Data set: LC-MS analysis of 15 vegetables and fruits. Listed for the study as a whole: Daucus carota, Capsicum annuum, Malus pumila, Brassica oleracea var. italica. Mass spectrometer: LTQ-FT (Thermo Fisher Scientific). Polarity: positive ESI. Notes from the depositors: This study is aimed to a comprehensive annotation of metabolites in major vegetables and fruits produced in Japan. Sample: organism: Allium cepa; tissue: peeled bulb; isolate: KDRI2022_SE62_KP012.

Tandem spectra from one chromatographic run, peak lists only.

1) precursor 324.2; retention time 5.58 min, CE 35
269.2|1.00
268.1|0.32
307.1|0.05
213.1|0.03

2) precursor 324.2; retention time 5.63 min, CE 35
268.1|1.00
212.1|0.03

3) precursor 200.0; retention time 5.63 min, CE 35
158.8|1.00
181.8|0.08
172.0|0.04

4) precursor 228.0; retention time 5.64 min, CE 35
186.9|1.00
186.2|0.12
210.1|0.10
200.0|0.08
182.0|0.07
193.1|0.03
185.1|0.02
192.0|0.02
163.9|0.02

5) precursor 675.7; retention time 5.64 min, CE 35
675.7|1.00
666.6|0.95
654.9|0.54
586.0|0.52
544.1|0.42
369.3|0.35

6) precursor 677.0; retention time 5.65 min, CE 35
658.4|1.00
594.9|0.87
659.2|0.60
382.3|0.56
514.0|0.36
617.0|0.30
547.0|0.27
640.8|0.23
587.7|0.20
570.6|0.20

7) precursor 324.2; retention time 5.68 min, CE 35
268.1|1.00
212.1|0.03

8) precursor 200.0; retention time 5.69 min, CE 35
158.8|1.00
181.9|0.12
172.0|0.04
176.6|0.02
153.9|0.02

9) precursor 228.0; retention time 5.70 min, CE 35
186.9|1.00
210.1|0.13
182.0|0.12
186.2|0.11
200.0|0.06
183.9|0.02
211.2|0.02

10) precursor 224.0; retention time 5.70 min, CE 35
182.9|1.00
206.0|0.55
181.9|0.30
178.0|0.19
196.1|0.19
208.0|0.19
134.0|0.14
207.1|0.12
188.1|0.08
181.3|0.08
152.0|0.07
150.0|0.06
146.0|0.05
153.9|0.04
200.8|0.04
161.9|0.04
163.9|0.03
195.2|0.03
94.8|0.02
163.1|0.02
132.0|0.02
107.9|0.02

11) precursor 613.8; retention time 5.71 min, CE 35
505.5|1.00
358.8|0.86
566.9|0.80
473.1|0.75
305.8|0.73
569.0|0.66
586.2|0.56
415.2|0.48
531.2|0.44
282.1|0.42
452.1|0.39
488.3|0.37
595.8|0.28
280.9|0.24
296.6|0.23
397.2|0.19
572.5|0.17

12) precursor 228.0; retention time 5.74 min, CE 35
186.9|1.00
210.0|0.13
182.1|0.07
200.1|0.06

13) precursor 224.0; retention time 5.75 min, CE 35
182.9|1.00
205.9|0.70
182.1|0.62
207.0|0.19
177.9|0.18
208.0|0.17
195.9|0.17
133.9|0.16
149.9|0.09
164.0|0.09
200.8|0.07
181.3|0.07
176.0|0.06
165.0|0.06
165.8|0.05
148.0|0.04
203.5|0.04
188.1|0.04
223.9|0.04
135.0|0.03
80.8|0.03
131.9|0.03

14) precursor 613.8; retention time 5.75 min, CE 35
550.0|1.00
550.7|0.74
442.0|0.55
470.0|0.50
582.6|0.42
298.3|0.36
578.3|0.35
415.4|0.24
596.9|0.24
567.1|0.22
305.5|0.21
373.0|0.21
595.3|0.16

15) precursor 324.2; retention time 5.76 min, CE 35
269.2|1.00
268.1|0.35
213.1|0.04
307.2|0.03

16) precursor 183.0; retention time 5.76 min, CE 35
141.8|1.00
165.0|0.03

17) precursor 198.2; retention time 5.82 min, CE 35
96.9|1.00
82.8|0.89
180.0|0.65
170.1|0.61
121.0|0.60
107.0|0.55
152.0|0.54
94.9|0.52
80.9|0.46
68.9|0.41
128.0|0.38
100.0|0.37
92.9|0.34
110.9|0.30
156.9|0.25
114.0|0.23
85.9|0.22
78.8|0.20
108.9|0.18
125.0|0.18
66.9|0.17
163.1|0.15

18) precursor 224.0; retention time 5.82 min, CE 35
182.9|1.00
206.1|0.52
181.9|0.33
208.0|0.22
133.9|0.21
178.0|0.18
206.9|0.16
195.9|0.15
200.9|0.10
154.0|0.08
150.1|0.06
203.5|0.05
188.1|0.05
194.1|0.05
163.9|0.04
180.9|0.04
162.0|0.03
145.8|0.03
180.0|0.03
176.0|0.03
165.9|0.03
175.1|0.03

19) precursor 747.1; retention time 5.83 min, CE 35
725.3|1.00
726.3|0.72
710.8|0.69
707.1|0.64
746.8|0.58
728.6|0.53
718.6|0.41
584.2|0.34
740.9|0.19
699.9|0.12

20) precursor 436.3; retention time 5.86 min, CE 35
391.0|1.00
390.1|0.09
419.3|0.06
279.2|0.04
408.5|0.03
391.7|0.03
417.6|0.03
412.3|0.03
436.5|0.02

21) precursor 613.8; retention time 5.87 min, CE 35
596.0|1.00
483.0|0.75
357.0|0.74
287.8|0.71
397.2|0.69
604.3|0.65
289.2|0.65
508.0|0.58
310.2|0.36
568.7|0.35
573.6|0.35
556.5|0.35
571.1|0.34
479.1|0.27

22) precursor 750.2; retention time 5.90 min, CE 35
686.5|1.00
724.5|0.86
735.8|0.73
742.3|0.45
691.5|0.36
750.5|0.35
731.9|0.33
704.5|0.27
729.6|0.10

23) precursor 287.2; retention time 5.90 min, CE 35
269.0|1.00
229.1|0.40
242.0|0.33
245.4|0.28
231.2|0.28
270.2|0.22
246.1|0.21
149.1|0.20
187.0|0.16
199.0|0.16
119.2|0.15
223.0|0.13
258.3|0.13
129.0|0.13
241.0|0.13
247.0|0.13
163.2|0.13
225.1|0.12
210.5|0.12
209.2|0.11
189.9|0.11
110.9|0.11

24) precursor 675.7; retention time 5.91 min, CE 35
654.2|1.00
639.8|0.79
601.2|0.62
632.0|0.54
667.0|0.47
546.4|0.44

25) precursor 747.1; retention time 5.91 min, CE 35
727.7|1.00
738.0|0.87
659.7|0.60
721.4|0.53
217.8|0.33
729.2|0.29
705.4|0.25

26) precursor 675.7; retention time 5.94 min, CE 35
531.9|1.00
567.0|0.46
629.8|0.45
649.7|0.23
654.9|0.16
518.2|0.12

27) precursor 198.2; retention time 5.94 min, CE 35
96.9|1.00
82.8|0.94
170.0|0.64
152.0|0.63
80.9|0.57
106.9|0.55
180.1|0.54
121.0|0.50
69.0|0.49
94.9|0.48
92.9|0.38
113.9|0.33
111.0|0.28
85.9|0.25
99.9|0.25
66.9|0.23
134.9|0.22
156.0|0.22
156.8|0.21
128.0|0.19
125.0|0.17
71.8|0.17

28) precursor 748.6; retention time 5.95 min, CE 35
717.4|1.00
721.7|0.47
651.8|0.33
666.3|0.15

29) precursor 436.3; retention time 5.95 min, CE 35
391.0|1.00
394.9|0.04
149.0|0.03
260.7|0.02
278.6|0.02
377.4|0.02

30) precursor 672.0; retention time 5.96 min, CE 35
626.0|1.00
663.0|0.89
628.7|0.58
654.1|0.38
574.3|0.19
333.1|0.18
265.4|0.13
655.6|0.12
403.1|0.08

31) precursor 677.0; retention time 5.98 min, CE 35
659.3|1.00
677.4|0.68
535.0|0.57
630.6|0.55
620.6|0.49
589.7|0.44
647.1|0.44
637.4|0.35
617.4|0.25
468.8|0.12

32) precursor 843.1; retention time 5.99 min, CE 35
810.2|1.00
797.8|0.76
834.8|0.53
786.6|0.35
789.5|0.34

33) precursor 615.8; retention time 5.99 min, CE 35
598.4|1.00

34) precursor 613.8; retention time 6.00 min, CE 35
357.3|1.00
595.7|0.72
583.8|0.64
594.0|0.60
443.2|0.46
596.6|0.41
268.2|0.41
357.9|0.39
284.2|0.35
396.8|0.32
584.7|0.26
573.7|0.24
359.0|0.24

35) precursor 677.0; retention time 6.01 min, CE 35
659.0|1.00
630.9|0.90
598.0|0.52
664.0|0.50
657.4|0.32
485.2|0.25
557.0|0.09

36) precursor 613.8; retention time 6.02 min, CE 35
281.0|1.00
596.7|0.85
572.9|0.82
514.7|0.82
595.2|0.72
567.6|0.59
222.9|0.47
568.4|0.36
600.5|0.31
595.8|0.29
585.2|0.28
356.2|0.27
373.4|0.25
361.5|0.18

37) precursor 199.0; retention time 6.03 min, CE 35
110.9|1.00
96.8|0.99
82.9|0.94
180.9|0.88
68.9|0.71
107.0|0.69
157.9|0.64
120.9|0.52
94.9|0.48
81.0|0.42
92.9|0.41
171.1|0.35
100.0|0.30
128.0|0.30
157.3|0.27
113.9|0.27
163.0|0.25
153.0|0.23
85.9|0.22
154.7|0.21
180.3|0.20
95.9|0.20

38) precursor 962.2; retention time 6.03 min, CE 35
934.4|1.00
854.5|0.99
800.4|0.80
920.2|0.50

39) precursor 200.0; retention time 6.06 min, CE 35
158.8|1.00
182.0|0.13
112.0|0.03
171.9|0.02
121.9|0.02
110.9|0.02

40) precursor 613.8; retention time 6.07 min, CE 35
595.5|1.00
578.9|0.96
567.6|0.61
415.4|0.49
357.4|0.33
583.2|0.30
549.7|0.30
517.9|0.26
541.6|0.26
604.9|0.24
597.3|0.21
481.7|0.14
594.4|0.13
307.7|0.12
349.5|0.08
470.0|0.07

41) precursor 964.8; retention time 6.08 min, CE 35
950.0|1.00
917.6|0.34

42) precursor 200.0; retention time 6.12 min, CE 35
158.8|1.00
182.0|0.09
172.0|0.03
110.9|0.02

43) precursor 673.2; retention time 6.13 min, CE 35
636.8|1.00
655.1|0.56
348.6|0.48
585.6|0.14
419.3|0.13
673.3|0.12
300.6|0.09

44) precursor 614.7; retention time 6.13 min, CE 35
522.1|1.00
599.3|0.97
485.0|0.76
371.0|0.67
546.9|0.61
597.7|0.45
586.5|0.39
380.8|0.37
335.8|0.36
307.3|0.20

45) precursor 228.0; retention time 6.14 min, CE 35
186.9|1.00
210.1|0.14
186.2|0.11
181.9|0.09
200.1|0.07
209.1|0.03
192.2|0.02

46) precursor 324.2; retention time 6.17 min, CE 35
268.1|1.00
212.1|0.03

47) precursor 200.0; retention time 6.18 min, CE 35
158.9|1.00
182.0|0.09
172.0|0.05

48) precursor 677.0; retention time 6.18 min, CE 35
635.7|1.00
653.6|0.38
659.1|0.22
633.2|0.15
293.2|0.14
658.4|0.12
530.8|0.12
546.1|0.09

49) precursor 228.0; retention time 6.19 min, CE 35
186.8|1.00
210.0|0.08
182.0|0.06
200.0|0.05
210.9|0.03
185.2|0.03

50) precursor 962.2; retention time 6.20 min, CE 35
925.2|1.00
933.8|0.39

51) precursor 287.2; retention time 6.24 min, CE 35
269.1|1.00
198.9|0.33
225.0|0.25
246.0|0.22
242.1|0.15
125.0|0.12
213.1|0.10
277.7|0.08
163.0|0.08
251.1|0.08
176.9|0.08
228.0|0.08
245.0|0.07
241.1|0.07
149.1|0.07
182.0|0.07
160.5|0.06
270.3|0.06
144.9|0.06
227.0|0.06
229.1|0.06
231.3|0.06

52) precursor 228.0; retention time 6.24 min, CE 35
186.8|1.00
182.0|0.09
210.0|0.09
200.1|0.07
204.6|0.03

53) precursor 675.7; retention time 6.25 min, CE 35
653.6|1.00
647.3|0.49
573.0|0.46
626.9|0.36
445.8|0.35
639.5|0.29

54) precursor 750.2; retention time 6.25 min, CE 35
740.9|1.00
590.0|0.78
747.0|0.72
706.5|0.70
707.5|0.66
689.7|0.46

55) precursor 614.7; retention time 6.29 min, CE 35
605.4|1.00
614.6|0.82
574.1|0.62
487.3|0.34
587.6|0.24
596.5|0.23
548.7|0.21
597.3|0.20
595.2|0.16
257.0|0.13
578.2|0.12

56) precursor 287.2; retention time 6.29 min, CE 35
269.0|1.00
246.0|0.44
270.0|0.32
224.9|0.30
267.0|0.26
199.1|0.25
161.0|0.21
163.1|0.19
242.1|0.17
124.9|0.14
186.8|0.14
245.3|0.12
226.7|0.12
247.0|0.11
244.2|0.11
134.9|0.10
118.9|0.10
240.9|0.08
119.9|0.08
110.9|0.07
176.6|0.06
123.1|0.06

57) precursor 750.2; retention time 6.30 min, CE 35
714.5|1.00
715.2|0.37
692.9|0.21
709.9|0.18

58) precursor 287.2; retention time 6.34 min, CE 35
269.1|1.00
245.9|0.56
198.9|0.56
225.0|0.40
259.0|0.33
275.3|0.24
245.1|0.21
241.1|0.20
209.2|0.20
186.8|0.19
125.0|0.17
227.0|0.17
229.1|0.16
271.0|0.16
243.1|0.15
259.9|0.13
175.1|0.13
151.3|0.13
149.1|0.12
269.9|0.12
177.2|0.12
226.0|0.12

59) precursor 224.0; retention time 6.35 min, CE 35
182.9|1.00
206.0|0.78
182.0|0.52
196.0|0.32
207.1|0.27
134.0|0.25
208.0|0.22
178.0|0.16
164.1|0.10
187.9|0.09
161.9|0.09
175.9|0.08
181.2|0.07
200.7|0.07
204.1|0.07
122.8|0.05
149.9|0.05
125.9|0.04
152.0|0.04
154.0|0.04
145.9|0.03
194.1|0.03

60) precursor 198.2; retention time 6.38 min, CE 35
96.9|1.00
82.9|0.94
170.0|0.60
152.0|0.56
180.0|0.52
107.0|0.46
68.9|0.41
80.9|0.39
121.0|0.36
94.8|0.34
128.1|0.33
114.0|0.32
156.3|0.30
92.9|0.29
156.9|0.26
111.0|0.26
71.9|0.24
100.0|0.23
86.0|0.23
125.0|0.18
78.8|0.18
135.0|0.16

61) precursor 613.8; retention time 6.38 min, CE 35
596.6|1.00
590.6|0.81
567.6|0.73
595.6|0.47
560.8|0.44
239.4|0.35
372.0|0.31
415.4|0.27
569.3|0.24
357.3|0.17
614.0|0.17

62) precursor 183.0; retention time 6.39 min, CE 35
141.7|1.00
165.0|0.03

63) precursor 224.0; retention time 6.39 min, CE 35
182.8|1.00
206.0|0.72
182.1|0.59
208.0|0.45
134.0|0.29
196.1|0.25
207.1|0.22
178.0|0.15
150.0|0.12
160.1|0.10
187.9|0.09
181.2|0.09
164.2|0.09
200.9|0.08
195.0|0.06
152.1|0.05
179.0|0.05
170.1|0.04
176.2|0.04
162.1|0.04
94.8|0.04
142.1|0.03
